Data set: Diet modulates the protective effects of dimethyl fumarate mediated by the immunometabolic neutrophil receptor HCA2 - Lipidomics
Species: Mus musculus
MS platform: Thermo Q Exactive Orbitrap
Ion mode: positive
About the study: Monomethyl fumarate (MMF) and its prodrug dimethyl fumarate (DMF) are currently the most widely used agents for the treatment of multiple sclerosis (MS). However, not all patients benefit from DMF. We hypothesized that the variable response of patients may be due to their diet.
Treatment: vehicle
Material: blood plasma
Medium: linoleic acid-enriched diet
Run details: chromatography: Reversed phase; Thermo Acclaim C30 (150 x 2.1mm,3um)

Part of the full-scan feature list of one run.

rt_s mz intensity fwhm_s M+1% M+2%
258 664.451 4.7e5 12 - -
258 952.644 4.1e5 17 134 -
261 576.339 5.4e5 9 28 -
261 974.153 3.2e5 11 - -
262 510.389 1.0e7 9 28 4
262 560.365 9.0e6 9 30 6
262 501.292 1.9e6 11 22 -
262 532.371 1.6e6 9 21 -
262 520.373 8.2e5 11 34 -
262 707.503 6.9e5 11 43 -
262 466.327 5.8e5 10 25 -
262 473.298 5.5e5 9 26 -
262 628.353 4.2e5 17 29 -
265 793.624 3.3e6 10 45 13
265 771.642 1.4e6 9 46 -
265 602.415 9.1e5 11 41 -
265 431.382 8.4e5 10 25 -
265 489.310 7.8e5 8 32 -
265 511.292 7.0e5 10 - -
265 564.399 5.1e5 13 36 -
265 536.405 4.4e5 10 32 -
267 710.194 1.4e6 8 55 41
269 678.467 2.6e6 14 46 12
269 584.426 4.5e5 10 - -
269 832.632 3.2e5 8 - -
269 637.489 3.1e5 10 36 -
270 700.450 4.1e5 13 44 -
270 788.606 3.3e5 9 66 -
273 673.466 7.4e5 12 23 -
273 456.403 4.7e5 9 27 -
273 744.580 4.1e5 7 41 -
275 650.481 5.3e5 9 43 -
275 503.326 4.4e5 12 32 -
275 635.473 4.2e5 16 36 -
276 700.554 4.3e5 8 47 -
279 672.463 1.9e6 12 - -
279 423.306 8.4e5 9 27 -
279 656.528 4.5e5 9 40 -
279 547.290 3.1e5 12 - -
281 546.351 8.1e6 11 28 4
